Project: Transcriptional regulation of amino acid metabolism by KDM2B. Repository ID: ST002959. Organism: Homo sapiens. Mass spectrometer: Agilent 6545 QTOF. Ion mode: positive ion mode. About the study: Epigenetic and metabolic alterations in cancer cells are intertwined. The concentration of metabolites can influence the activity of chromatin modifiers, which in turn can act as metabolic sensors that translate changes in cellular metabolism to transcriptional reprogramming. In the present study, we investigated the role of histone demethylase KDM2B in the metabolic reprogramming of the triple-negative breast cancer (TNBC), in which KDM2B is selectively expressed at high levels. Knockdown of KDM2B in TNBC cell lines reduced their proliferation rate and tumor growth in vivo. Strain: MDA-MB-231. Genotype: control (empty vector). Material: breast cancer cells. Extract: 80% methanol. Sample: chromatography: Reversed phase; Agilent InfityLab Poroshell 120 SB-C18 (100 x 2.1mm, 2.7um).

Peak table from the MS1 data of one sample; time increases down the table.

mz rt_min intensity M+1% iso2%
459.415 16.59 1.8e5 - -
242.211 16.60 1.1e6 - -
226.179 16.60 1.0e6 - -
243.195 16.60 8.7e5 - -
505.143 16.60 6.0e5 43 -
209.153 16.60 5.6e5 17 -
219.047 16.60 5.4e5 - -
572.435 16.60 3.5e5 - -
780.725 16.60 2.4e5 69 -
83.086 16.60 2.4e5 - -
191.142 16.60 2.3e5 - -
374.344 16.60 1.8e5 - -
487.154 16.60 1.8e5 - -
208.169 16.60 1.7e5 - -
408.309 16.60 1.5e5 - -
173.132 16.61 3.0e5 - -
211.169 16.62 3.6e5 - -
298.273 16.62 2.7e5 - -
121.101 16.62 2.0e5 - -
414.421 16.63 3.7e5 - -
616.462 16.63 2.7e5 - -
111.080 16.63 2.6e5 - -
163.132 16.63 2.3e5 - -
180.051 16.63 1.6e5 - -
272.257 16.63 1.6e5 - -
293.174 16.64 2.5e5 - -
399.346 16.64 2.0e5 - -
660.488 16.64 2.0e5 - -
139.111 16.64 1.8e5 - -
390.284 16.66 1.4e6 - -
177.980 16.66 6.4e5 - -
358.367 16.66 5.5e5 - -
329.210 16.66 3.6e5 - -
200.945 16.66 2.3e5 - -
315.173 16.66 1.7e5 - -
316.311 16.67 8.3e5 - -
221.189 16.67 4.0e5 - -
395.406 16.67 2.9e5 - -
371.100 16.67 2.8e5 - -
494.322 16.67 2.1e5 - -
403.126 16.67 1.7e5 - -
279.206 16.68 1.3e6 - -
327.263 16.68 3.6e5 - -
287.239 16.68 1.6e5 - -
167.106 16.69 1.6e5 - -
200.164 16.70 1.7e5 - -
362.289 16.70 1.6e5 - -
325.320 16.71 5.7e5 - -
288.252 16.73 1.4e6 15 -
225.221 16.73 6.2e5 - -
298.245 16.73 1.6e5 - -
316.283 16.74 1.4e6 20 -
253.215 16.74 1.1e6 - -
396.241 16.74 7.4e5 - -
314.268 16.74 7.1e5 - -
410.389 16.74 2.3e5 - -
239.236 16.74 1.5e5 - -
370.330 16.75 4.2e5 - -
97.065 16.75 3.3e5 - -
169.085 16.75 2.7e5 - -
328.283 16.75 2.1e5 - -
342.299 16.75 1.7e5 - -
379.215 16.75 1.5e5 - -
255.231 16.76 1.1e6 20 -
200.200 16.76 1.6e5 - -
223.205 16.77 4.1e5 23 -
237.221 16.77 2.2e5 - -
350.289 16.77 1.5e5 - -
327.336 16.78 5.4e5 - -
143.959 16.78 1.9e5 - -
241.226 16.79 3.7e5 - -
330.262 16.79 2.7e5 - -
308.294 16.79 2.6e5 - -
358.329 16.79 1.6e5 - -
278.159 16.79 1.6e5 - -
272.257 16.81 6.6e5 19 -
298.273 16.81 3.5e5 - -
293.174 16.81 2.3e5 - -
180.051 16.81 1.6e5 - -
339.205 16.82 9.1e5 23 -
93.037 16.82 1.9e5 - -
380.369 16.83 4.5e5 - -
361.313 16.84 1.8e5 - -
438.439 16.85 5.6e5 - -
442.451 16.85 5.3e5 - -
372.240 16.85 2.1e5 - -
139.111 16.85 1.8e5 - -
716.437 16.85 1.8e5 - -
451.388 16.85 1.7e5 - -
432.439 16.85 1.5e5 - -
383.139 16.86 1.4e6 22 -
400.167 16.86 3.3e5 - -
136.112 16.86 3.3e5 - -
480.155 16.86 2.2e5 - -
463.128 16.86 1.6e5 - -
169.133 16.88 2.5e5 - -
278.887 16.89 3.0e5 - -
118.123 16.89 2.7e5 - -
374.344 16.89 2.5e5 - -
261.242 16.89 2.4e5 - -
